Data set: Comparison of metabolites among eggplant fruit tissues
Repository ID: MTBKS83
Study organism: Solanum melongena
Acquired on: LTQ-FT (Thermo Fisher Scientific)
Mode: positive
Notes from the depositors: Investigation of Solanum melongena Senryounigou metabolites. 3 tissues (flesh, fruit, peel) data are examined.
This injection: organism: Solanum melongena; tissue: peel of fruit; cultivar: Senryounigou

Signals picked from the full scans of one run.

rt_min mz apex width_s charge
46.83 1132.613 6.2e2 67 -
46.83 871.500 5.6e2 89 -
46.83 871.474 5.4e2 35 -
46.88 1121.734 8.1e2 17 -
46.93 1102.581 7.2e2 40 -
46.93 470.357 6.7e2 26 -
46.93 562.321 5.7e2 63 -
46.93 235.189 3.8e2 29 -
46.98 1141.575 6.4e2 23 -
47.02 304.641 8.3e2 46 -
47.02 569.817 5.1e2 14 -
47.07 1141.706 6.1e2 23 -
47.12 1124.764 1.2e3 82 -
47.12 708.468 1.1e3 89 -
47.17 1133.575 7.0e2 23 -
47.17 189.015 4.8e2 17 -
47.22 1133.710 1.1e3 41 -
47.22 1101.635 9.8e2 40 -
47.22 188.017 7.9e2 56 -
47.22 1141.746 5.5e2 20 -
47.27 236.185 1.8e3 35 -
47.27 117.589 6.7e2 65 -
47.27 609.242 5.9e2 49 -
47.27 1123.432 4.5e2 38 -
47.27 378.006 3.0e2 26 -
47.32 1120.696 1.0e3 33 -
47.36 1124.709 4.0e3 57 -
47.36 1123.779 1.8e3 30 -
47.36 1132.792 1.3e3 51 -
47.36 1101.613 9.0e2 44 1
47.36 885.555 8.7e2 47 -
47.36 610.297 8.3e2 41 -
47.36 1121.730 8.0e2 17 -
47.36 376.062 4.4e2 38 -
47.41 509.298 8.2e2 54 -
47.41 810.393 5.7e2 17 -
47.41 810.349 4.1e2 40 -
47.46 611.287 9.7e2 37 -
47.46 309.998 7.4e2 29 -
47.51 378.016 1.7e3 43 -
47.51 1118.854 8.0e2 16 -
47.51 378.050 7.6e2 83 -
47.55 391.263 1.4e3 19 -
47.55 1125.598 6.9e2 77 -
47.55 709.445 4.7e2 16 -
47.60 810.897 8.5e2 30 -
47.60 1104.708 7.5e2 19 -
47.60 625.287 6.6e2 37 -
47.60 391.256 4.1e2 19 -
47.64 391.274 3.6e3 43 1
47.64 728.523 1.2e3 32 -
47.64 392.294 9.2e2 21 -
47.64 1125.743 7.9e2 28 -
47.64 810.852 7.5e2 68 -
47.64 435.775 5.2e2 16 -
47.64 379.048 4.6e2 13 -
47.68 1132.709 1.6e3 18 -
47.68 693.450 1.1e3 44 -
47.68 236.177 5.7e2 105 -
47.72 391.269 1.9e3 43 -
47.72 195.640 1.2e3 43 -
47.72 391.306 6.2e2 26 -
47.72 195.642 5.9e2 26 -
47.77 391.291 3.2e3 40 1
47.77 391.264 2.3e3 21 -
47.77 195.641 1.3e3 34 -
47.77 1101.828 9.8e2 108 -
47.77 392.272 8.3e2 42 -
47.77 509.270 7.9e2 43 -
47.77 376.015 6.8e2 87 -
47.81 391.296 1.9e3 40 -
47.81 526.314 1.1e3 51 -
47.81 391.301 1.0e3 45 -
47.81 1140.787 6.5e2 32 -
47.85 378.016 1.8e3 23 -
47.85 392.267 9.8e2 26 -
47.85 436.254 7.4e2 21 -
47.85 722.482 6.6e2 34 -
47.85 871.651 5.8e2 40 -
47.90 1101.636 9.5e2 40 -
47.90 610.260 7.7e2 122 -
47.90 377.044 7.4e2 88 -
47.94 872.553 1.1e3 66 -
47.94 376.053 8.8e2 35 -
47.94 1125.516 8.4e2 108 -
47.94 559.343 7.9e2 24 -
47.94 810.328 6.3e2 19 -
47.98 540.947 2.5e3 26 -
47.98 1119.695 2.2e3 14 -
47.98 738.508 9.7e2 55 -
47.98 810.962 7.0e2 59 -
48.03 435.251 2.4e3 34 -
48.03 607.265 9.8e2 53 -
48.03 1102.833 6.5e2 24 -
48.07 1118.630 1.0e3 114 -
48.07 626.280 8.5e2 35 -
48.07 378.052 6.6e2 69 -
48.07 1102.580 6.3e2 43 -
48.07 810.352 5.7e2 24 -
48.12 378.040 2.8e3 33 -
48.12 377.041 1.7e3 108 -
48.12 376.049 1.0e3 35 -
48.12 304.639 9.1e2 60 -
48.12 1139.525 8.4e2 68 -
48.12 1132.869 7.3e2 16 -
48.12 1132.616 6.3e2 108 -
48.12 561.842 5.8e2 19 -
48.17 625.458 2.7e3 14 -
48.17 1123.758 2.7e3 63 1
48.17 382.029 1.1e3 60 -
48.17 569.805 9.9e2 60 -
48.17 188.018 8.7e2 25 -
48.17 871.474 7.8e2 58 -
48.17 625.250 6.9e2 25 -
48.17 709.501 5.2e2 46 -
48.21 1140.618 3.0e3 25 -
48.21 871.600 2.5e3 49 -
48.21 1139.568 2.1e3 111 -
48.21 885.556 1.5e3 19 -
48.21 842.672 1.5e3 46 1
48.21 1139.485 1.2e3 22 -
48.21 117.589 1.1e3 22 -
48.21 188.017 1.0e3 39 -
48.21 1101.605 9.7e2 94 -
48.21 1139.781 9.0e2 36 -
48.21 435.783 8.3e2 17 -
48.21 569.817 7.2e2 49 -
48.21 1123.431 6.6e2 36 -
48.21 713.512 5.6e2 14 -
48.21 391.246 4.8e2 19 -
48.26 1139.697 3.8e3 207 -
48.26 1123.510 2.7e3 310 -
48.26 1142.660 2.7e3 45 -
48.26 378.016 2.6e3 19 -
48.26 376.019 2.4e3 33 -
48.26 871.525 1.8e3 91 1
48.26 609.268 1.5e3 123 -
48.26 1124.785 1.2e3 48 -
48.26 871.501 1.1e3 17 -
48.26 1104.703 1.0e3 27 -
48.26 377.033 8.3e2 66 -
48.26 1133.619 7.6e2 25 -
48.26 379.045 5.7e2 19 -
48.30 1123.735 3.0e3 95 -
48.30 1123.817 1.5e3 59 1
48.35 376.010 5.8e2 31 -
48.35 810.851 5.7e2 22 -
48.44 746.505 6.1e2 23 -
48.49 1120.695 8.7e2 28 -
48.49 559.354 6.7e2 20 -
48.49 1118.550 6.2e2 57 -
48.49 1102.834 4.7e2 20 -
48.54 1123.474 9.5e2 134 -
48.54 304.640 9.4e2 230 -
48.54 610.234 7.1e2 23 -
48.59 378.016 1.7e3 106 -
48.59 726.475 1.2e3 23 -
48.59 1118.624 9.6e2 17 -
48.59 778.538 8.9e2 17 -
48.59 1102.537 7.7e2 34 -
48.59 609.243 7.7e2 97 -
48.59 1139.493 6.8e2 25 1
48.63 740.523 1.5e3 73 -
48.63 1141.746 1.1e3 14 -
48.63 728.523 1.0e3 40 -
48.63 1118.648 9.1e2 63 -
48.63 1120.754 8.9e2 31 -
48.63 266.233 6.1e2 17 -
48.63 1125.563 5.9e2 42 -
48.68 1494.479 9.8e2 20 -
48.68 569.830 9.4e2 17 -
48.68 235.193 4.2e2 20 -
48.68 380.011 4.1e2 28 -
48.73 1124.597 1.6e3 56 1
48.73 810.873 1.1e3 197 -
48.73 1101.628 1.0e3 23 -
48.73 1104.704 9.7e2 20 -
48.73 1125.773 6.3e2 108 -
48.77 1133.789 1.2e3 28 -
48.77 1132.566 9.5e2 96 -
48.77 562.321 8.3e2 67 -
48.77 1123.861 7.8e2 40 -
48.77 1118.859 7.6e2 31 -
48.77 611.287 7.3e2 60 -
48.82 541.281 1.7e3 45 -
48.82 1132.655 1.1e3 57 1
48.82 376.053 5.6e2 49 -
48.82 378.058 5.5e2 51 -
48.87 738.479 3.2e3 23 1
48.87 376.019 1.5e3 31 -
48.87 703.441 1.2e3 20 -
48.87 872.554 9.9e2 131 -
48.87 1141.618 9.3e2 111 -
48.87 709.448 8.6e2 94 -
48.87 709.499 7.9e2 29 -
48.91 721.453 3.2e3 23 1
48.91 570.308 6.4e2 40 -
48.91 1123.435 5.8e2 37 3
48.91 810.895 5.5e2 49 -
48.96 702.214 3.0e3 31 -
